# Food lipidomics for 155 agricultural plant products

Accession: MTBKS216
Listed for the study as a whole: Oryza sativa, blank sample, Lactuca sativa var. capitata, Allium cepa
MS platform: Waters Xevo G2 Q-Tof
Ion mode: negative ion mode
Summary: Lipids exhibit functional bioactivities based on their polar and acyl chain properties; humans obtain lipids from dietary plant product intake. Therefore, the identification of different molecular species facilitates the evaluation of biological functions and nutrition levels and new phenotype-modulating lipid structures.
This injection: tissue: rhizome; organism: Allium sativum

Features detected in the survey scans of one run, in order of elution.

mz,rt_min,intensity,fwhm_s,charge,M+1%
142.879,3.03,2.7e2,1,-,-
324.715,3.04,3.3e2,2,-,-
187.861,3.04,2.7e2,1,-,-
199.804,3.05,2.8e2,1,-,-
130.041,3.05,1.2e2,3,-,-
259.815,3.06,1.7e2,2,-,-
263.888,3.06,1.5e2,1,-,-
148.049,3.06,1.4e2,3,-,-
257.820,3.06,4.2e2,3,-,-
199.805,3.08,3.6e2,3,-,-
162.842,3.08,3.0e2,2,-,-
142.880,3.08,1.8e2,3,-,-
245.893,3.09,1.5e2,3,-,-
243.897,3.09,3.7e2,4,-,-
299.201,3.09,3.0e2,2,-,-
146.967,3.09,1.8e2,2,-,-
107.023,3.09,3.0e2,2,-,-
858.535,3.10,1.4e2,2,-,-
134.037,3.11,1.1e2,2,-,-
243.901,3.12,4.7e2,2,-,-
137.012,3.12,1.0e2,3,-,-
257.824,3.13,4.0e2,3,-,-
148.050,3.13,1.1e2,1,-,-
144.921,3.13,1.1e2,3,-,-
263.890,3.13,2.2e2,2,-,-
191.019,3.13,2.0e2,3,-,-
168.891,3.13,1.1e2,2,-,-
142.884,3.14,1.6e2,2,-,-
593.415,3.15,3.8e2,2,-,-
124.051,3.15,1.7e2,1,-,-
162.841,3.15,1.4e2,2,-,-
593.405,3.15,2.8e2,2,-,-
121.038,3.15,1.3e2,2,-,-
187.862,3.15,3.8e2,2,-,-
299.198,3.15,2.1e2,2,-,-
136.053,3.15,1.6e2,3,-,-
107.027,3.16,1.8e2,2,-,-
162.844,3.16,1.4e2,3,-,-
257.822,3.17,2.7e2,2,-,-
858.547,3.17,1.2e2,2,-,-
148.053,3.18,3.4e2,2,-,-
160.844,3.18,2.9e2,2,-,-
136.049,3.18,2.8e2,2,-,-
619.420,3.18,4.7e2,3,-,-
123.054,3.19,2.3e2,2,-,-
318.717,3.19,1.4e2,5,-,-
324.715,3.20,2.3e2,3,-,-
158.976,3.20,4.9e2,4,-,-
142.885,3.20,4.9e2,1,-,-
182.838,3.20,4.2e2,2,-,-
144.882,3.20,2.1e2,3,-,-
322.717,3.21,3.5e2,5,-,-
160.842,3.21,2.4e2,2,-,-
174.955,3.21,2.4e2,2,-,-
169.875,3.21,2.0e2,3,-,-
107.024,3.21,1.3e2,2,-,-
341.912,3.21,1.1e2,3,-,-
245.895,3.22,1.6e2,2,-,-
141.869,3.22,1.2e2,2,-,-
835.553,3.23,3.1e2,1,-,-
834.548,3.23,3.0e2,2,-,-
134.035,3.23,1.9e2,2,-,-
191.021,3.23,3.0e2,2,-,-
153.871,3.23,2.2e2,2,-,-
106.039,3.24,1.5e2,2,-,-
109.040,3.24,4.7e2,3,-,-
255.822,3.24,3.2e2,5,-,-
297.867,3.25,2.6e2,2,-,-
299.202,3.25,2.3e2,1,-,-
261.894,3.25,2.2e2,2,-,-
144.883,3.25,2.8e2,3,-,-
146.963,3.25,1.2e2,1,-,-
195.812,3.25,5.0e2,11,-,-
182.837,3.26,1.9e2,2,-,-
142.887,3.26,1.4e2,2,-,-
320.717,3.27,3.8e2,2,-,-
263.889,3.27,3.0e2,2,-,-
536.370,3.28,2.3e2,3,-,-
597.393,3.28,3.4e2,2,-,-
144.879,3.28,3.4e2,1,-,-
599.391,3.28,3.2e2,3,-,-
199.804,3.28,1.6e2,2,-,-
101.936,3.28,2.2e2,1,-,-
876.508,3.28,1.0e2,3,-,-
124.055,3.29,1.1e2,3,-,-
137.034,3.29,2.7e2,2,-,-
261.892,3.30,4.6e2,3,-,-
245.896,3.30,2.2e2,2,-,-
730.510,3.30,1.3e2,3,-,-
132.865,3.31,1.7e2,1,-,-
121.042,3.31,4.2e2,1,-,-
318.721,3.31,1.3e2,3,-,-
322.712,3.32,4.9e2,6,-,-
109.045,3.32,1.7e2,2,-,-
259.816,3.32,3.6e2,2,-,-
736.489,3.32,2.3e2,3,-,-
320.716,3.33,3.5e2,5,-,-
255.819,3.34,3.3e2,2,-,-
121.038,3.34,2.3e2,2,-,-
402.173,3.34,3.5e2,2,-,-
134.038,3.34,2.2e2,7,-,-
130.041,3.34,1.3e2,4,-,-
144.882,3.35,4.6e2,2,-,-
255.824,3.35,1.8e2,6,-,-
187.859,3.36,2.6e2,2,-,-
245.892,3.37,1.4e2,2,-,-
142.877,3.37,1.7e2,5,-,-
136.055,3.38,4.3e2,3,-,-
614.407,3.38,3.5e2,5,-,-
122.036,3.39,3.1e2,4,-,-
624.443,3.39,2.5e2,2,-,-
841.503,3.39,2.3e2,3,-,-
146.973,3.39,1.4e2,3,-,-
651.449,3.40,1.6e2,3,-,-
341.301,3.40,1.5e2,5,-,-
635.456,3.41,3.2e2,4,-,-
320.721,3.42,3.5e2,5,-,-
638.438,3.42,3.0e2,4,-,-
124.054,3.42,1.5e2,3,-,-
158.974,3.44,3.9e2,7,-,-
324.715,3.44,2.1e2,7,-,-
109.038,3.44,4.8e2,3,-,-
322.721,3.44,3.8e2,3,-,-
138.025,3.44,1.6e2,2,-,-
318.724,3.45,1.2e2,1,-,-
146.883,3.45,3.4e2,2,-,-
722.488,3.45,2.8e2,2,-,-
243.897,3.46,3.3e2,4,-,-
159.977,3.46,1.0e2,2,-,-
221.843,3.46,4.7e2,3,-,-
320.717,3.46,3.1e2,3,-,-
257.818,3.46,2.4e2,3,-,-
550.394,3.46,1.2e2,2,-,-
879.512,3.46,3.7e2,4,-,-
844.505,3.46,3.3e2,3,-,-
261.890,3.46,2.6e2,2,-,-
191.010,3.46,1.6e2,2,-,-
723.494,3.46,1.5e2,2,-,-
843.508,3.47,1.8e2,2,-,-
130.039,3.47,1.5e2,4,-,-
322.714,3.48,3.5e2,5,-,-
134.896,3.48,1.5e2,2,-,-
134.033,3.48,1.3e2,2,-,-
732.517,3.48,1.1e2,2,-,-
858.455,3.48,3.1e2,1,-,-
191.023,3.48,2.2e2,1,-,-
106.041,3.48,2.1e2,1,-,-
550.388,3.48,1.8e2,2,-,-
796.477,3.48,1.6e2,2,-,-
142.882,3.49,3.6e2,2,-,-
844.492,3.49,3.0e2,3,-,-
261.893,3.49,2.8e2,3,-,-
199.809,3.49,2.4e2,2,-,-
823.480,3.49,1.7e2,3,-,-
741.500,3.49,1.6e2,2,-,-
177.898,3.49,1.3e2,2,-,-
160.843,3.50,3.2e2,7,-,-
806.494,3.50,1.7e2,4,-,-
162.838,3.50,3.3e2,2,-,-
199.803,3.51,3.1e2,3,-,-
225.800,3.51,2.2e2,2,-,-
935.572,3.51,4.5e2,2,1,62
836.482,3.51,1.5e2,2,-,-
1097.567,3.51,1.0e2,2,-,-
1049.575,3.51,3.2e2,2,-,-
263.880,3.51,2.2e2,3,-,-
121.039,3.51,2.0e2,4,-,-
1034.548,3.52,3.6e2,3,-,-
768.481,3.53,3.6e2,3,-,-
899.492,3.53,2.7e2,4,1,70
974.551,3.53,2.7e2,2,-,-
1056.535,3.53,2.4e2,4,-,-
917.472,3.55,2.6e2,4,-,-
318.721,3.55,2.2e2,2,-,-
189.860,3.55,1.2e2,4,-,-
933.417,3.55,1.1e2,3,-,-
134.034,3.56,2.1e2,4,-,-
191.018,3.57,1.7e2,5,-,-
957.470,3.58,2.3e2,3,-,-
158.976,3.59,5.0e2,3,-,-
872.531,3.59,1.6e2,3,-,-
148.051,3.59,1.5e2,2,-,-
958.451,3.59,2.0e2,2,-,-
101.934,3.59,1.6e2,6,-,-
122.035,3.60,1.8e2,2,-,-
199.806,3.61,3.9e2,3,-,-
137.013,3.61,2.3e2,2,-,-
123.054,3.61,2.2e2,2,-,-
123.058,3.61,1.3e2,2,-,-
144.882,3.62,3.5e2,3,-,-
263.889,3.62,1.2e2,4,-,-
428.630,3.62,1.0e2,2,-,-
876.512,3.62,2.2e2,2,-,-
221.842,3.62,3.6e2,5,-,-
842.469,3.62,2.8e2,2,-,-
796.481,3.63,2.4e2,2,-,-
160.843,3.63,2.4e2,3,-,-
146.962,3.63,1.3e2,1,-,-
811.480,3.65,3.6e2,2,-,-
698.511,3.65,2.0e2,2,-,-
195.813,3.65,4.5e2,4,-,-
741.535,3.65,4.2e2,2,-,-
261.893,3.65,3.4e2,2,-,-
182.838,3.65,3.1e2,4,-,-
782.505,3.65,3.2e2,2,-,-
863.443,3.65,1.2e2,2,-,-
920.588,3.65,1.1e2,1,-,-
195.808,3.66,3.5e2,2,-,-
708.462,3.66,2.9e2,2,-,-
299.198,3.67,2.2e2,2,-,-
846.521,3.67,1.9e2,4,-,-
169.875,3.67,1.7e2,2,-,-
918.489,3.67,4.3e2,6,-,-
122.036,3.67,1.6e2,3,-,-
144.880,3.68,3.0e2,9,-,-
136.055,3.69,1.7e2,4,-,-
101.936,3.69,1.2e2,4,-,-
100.934,3.70,4.6e2,6,-,-
1000.577,3.70,3.8e2,5,1,35
320.717,3.72,3.0e2,5,-,-
1035.557,3.72,2.3e2,4,-,-
977.389,3.72,2.1e2,5,-,-
843.543,3.74,4.2e2,4,-,-
893.487,3.74,1.9e2,4,-,-
925.424,3.74,1.4e2,2,-,-
324.716,3.75,4.7e2,4,-,-
446.379,3.75,4.0e2,4,-,-
322.714,3.75,3.2e2,6,-,-
111.008,3.75,2.5e2,7,-,-
938.573,3.75,1.6e2,3,-,-
798.533,3.76,2.4e2,5,-,-
813.489,3.83,4.5e2,3,-,-
830.482,3.83,3.6e2,7,-,-
840.420,3.83,1.3e2,5,-,-
1525.038,3.83,3.6e2,3,-,-
1516.050,3.83,1.7e2,5,-,-
854.553,3.83,1.2e2,8,-,-
683.471,3.84,3.4e2,4,-,-
698.472,3.84,2.0e2,6,-,-
121.041,3.84,1.8e2,8,-,-
485.289,3.84,1.7e2,7,-,-
855.554,3.84,1.2e2,5,-,-
856.437,3.85,1.4e2,4,-,-
123.058,3.86,1.8e2,3,-,-
841.539,3.87,5.0e2,5,-,-
1027.578,3.87,2.4e2,2,-,-
913.592,3.88,4.2e2,3,-,-
820.512,3.88,2.3e2,4,-,-
322.711,3.88,2.8e2,5,-,-
952.569,3.88,2.5e2,3,-,-
1074.586,3.88,1.8e2,3,-,-
671.469,3.88,1.8e2,3,-,-
948.451,3.88,1.7e2,3,-,-
821.543,3.89,2.8e2,3,-,-
1038.577,3.89,2.8e2,1,-,-
724.499,3.89,2.6e2,5,-,-
1053.602,3.89,2.4e2,4,-,-
834.526,3.89,1.7e2,2,-,-
219.845,3.89,3.1e2,2,-,-
843.461,3.89,2.0e2,2,-,-
771.518,3.90,4.2e2,4,-,-
940.614,3.90,3.6e2,2,-,-
838.557,3.90,1.9e2,3,-,-
939.598,3.90,3.8e2,2,-,-
816.518,3.90,2.5e2,2,-,-
736.506,3.90,2.5e2,2,-,-
933.507,3.91,2.9e2,4,-,-
1100.576,3.91,2.5e2,2,-,-
777.555,3.91,4.2e2,2,1,67
1054.588,3.91,1.5e2,2,-,-
109.042,3.92,4.9e2,1,-,-
758.502,3.92,3.6e2,2,-,-
195.812,3.92,3.0e2,2,-,-
124.051,3.92,2.7e2,2,-,-
1004.611,3.92,2.5e2,5,-,-
144.882,3.92,2.5e2,4,-,-
144.921,3.92,1.2e2,2,-,-
937.447,3.92,1.2e2,2,-,-
933.496,3.92,2.6e2,2,-,-
842.536,3.93,3.7e2,1,-,-
742.554,3.93,3.4e2,2,-,-
778.559,3.93,1.9e2,2,-,-
820.526,3.93,3.0e2,1,-,-
817.518,3.93,1.8e2,1,-,-
855.560,3.93,1.2e2,3,-,-
750.526,3.93,2.4e2,3,-,-
324.718,3.93,1.6e2,2,-,-
920.515,3.93,1.5e2,3,-,-
819.520,3.94,3.4e2,2,-,-
221.842,3.94,2.5e2,3,-,-
710.475,3.94,4.8e2,2,-,-
790.516,3.94,4.8e2,3,-,-
370.341,3.94,2.3e2,2,-,-
142.877,3.95,2.0e2,1,-,-
818.548,3.95,4.7e2,1,-,-
137.004,3.95,1.1e2,5,-,-
857.566,3.95,2.9e2,4,-,-
791.508,3.96,2.3e2,5,-,-
299.196,3.96,1.8e2,4,-,-
813.516,3.97,4.0e2,7,-,-
869.563,3.97,3.6e2,9,-,-
860.554,3.97,2.1e2,4,-,-
123.055,3.97,1.9e2,5,-,-
895.563,3.97,1.7e2,5,-,-
1583.105,3.97,1.5e2,7,-,-
286.757,3.97,1.2e2,5,-,-
1600.099,3.98,2.2e2,4,-,-
1495.083,3.98,1.3e2,7,-,-
714.481,4.01,3.8e2,6,-,-
1494.025,4.01,2.5e2,7,-,-
841.582,4.02,2.1e2,10,-,-
1479.011,4.03,4.7e2,4,-,-
142.886,4.03,2.5e2,6,-,-
279.230,4.03,2.0e2,8,-,-
109.041,4.06,4.4e2,10,-,-
191.017,4.07,3.1e2,10,-,-
806.502,4.07,2.9e2,5,-,-
132.053,4.07,2.4e2,6,-,-
144.879,4.07,2.4e2,14,-,-
865.564,4.07,2.3e2,7,-,-
953.579,4.09,3.9e2,4,-,-
978.607,4.09,3.5e2,5,-,-
789.555,4.09,2.1e2,4,-,-
790.521,4.09,1.4e2,6,-,-
711.497,4.10,4.4e2,7,-,-
726.513,4.10,3.0e2,4,-,-
688.496,4.11,3.8e2,3,-,-
100.932,4.11,3.6e2,5,-,-
830.571,4.11,2.6e2,8,-,-
167.877,4.11,2.4e2,5,-,-
144.055,4.11,1.7e2,5,-,-
773.536,4.12,2.4e2,6,-,-
911.529,4.12,1.8e2,4,-,-
824.535,4.13,2.6e2,5,-,-
693.452,4.14,2.0e2,4,-,-
976.501,4.14,1.8e2,6,-,-
797.544,4.14,1.2e2,8,-,-
146.881,4.14,1.0e2,4,-,-
840.583,4.15,4.3e2,4,-,-
814.564,4.15,3.6e2,4,-,-
842.565,4.15,1.6e2,10,-,-
871.557,4.16,2.7e2,5,-,-
1585.119,4.16,2.3e2,7,-,-
430.627,4.16,1.5e2,8,-,-
130.040,4.16,1.4e2,5,-,-
106.039,4.17,1.6e2,6,-,-
817.568,4.19,3.3e2,9,-,-
840.569,4.20,4.7e2,8,-,-
803.725,4.20,3.4e2,5,-,-
142.881,4.21,3.0e2,11,-,-
858.399,4.23,4.2e2,3,-,-
813.522,4.23,2.4e2,6,-,-
1497.061,4.23,2.1e2,8,-,-
744.551,4.26,3.6e2,5,-,-
687.500,4.26,2.6e2,6,-,-
1498.077,4.28,4.7e2,7,1,93
1587.153,4.28,2.5e2,7,-,-
191.021,4.30,2.9e2,3,-,-
816.587,4.30,1.9e2,5,-,-
158.974,4.31,3.3e2,5,-,-
749.530,4.31,2.2e2,6,-,-
967.500,4.32,1.5e2,4,-,-
870.554,4.33,4.5e2,8,-,-
841.568,4.33,4.1e2,3,-,-
846.562,4.33,3.5e2,3,-,-
769.557,4.33,3.0e2,3,-,-
219.847,4.33,1.2e2,3,-,-
195.810,4.33,1.6e2,3,-,-
160.843,4.33,1.1e2,5,-,-
1578.140,4.34,1.1e2,6,-,-
766.545,4.35,4.5e2,5,-,-
197.810,4.35,3.7e2,6,-,-
855.509,4.35,3.4e2,3,-,-
768.555,4.35,2.9e2,6,-,-
320.714,4.35,1.9e2,2,-,-
144.883,4.36,4.3e2,3,-,-
844.549,4.36,3.1e2,1,-,-
843.546,4.36,2.2e2,5,-,-
847.561,4.36,2.2e2,2,-,-
796.516,4.36,2.1e2,4,-,-
157.052,4.36,1.8e2,2,-,-
121.040,4.36,1.2e2,3,-,-
738.508,4.36,1.0e2,5,-,-
480.442,4.37,4.9e2,3,-,-
506.458,4.37,3.4e2,3,-,-
916.543,4.37,2.4e2,5,-,-
322.714,4.37,1.5e2,5,-,-
743.545,4.37,1.5e2,3,-,-
821.539,4.37,1.2e2,4,-,-
871.551,4.38,2.8e2,4,-,-
100.928,4.38,2.1e2,4,-,-
758.468,4.38,1.6e2,4,-,-
1001.477,4.38,1.3e2,3,-,-
288.755,4.38,1.2e2,2,-,-
845.567,4.39,4.3e2,2,-,-
199.801,4.39,1.9e2,5,-,-
191.022,4.40,4.5e2,3,-,-
148.058,4.40,1.8e2,4,-,-
146.968,4.40,1.2e2,4,-,-
221.840,4.40,1.1e2,4,-,-
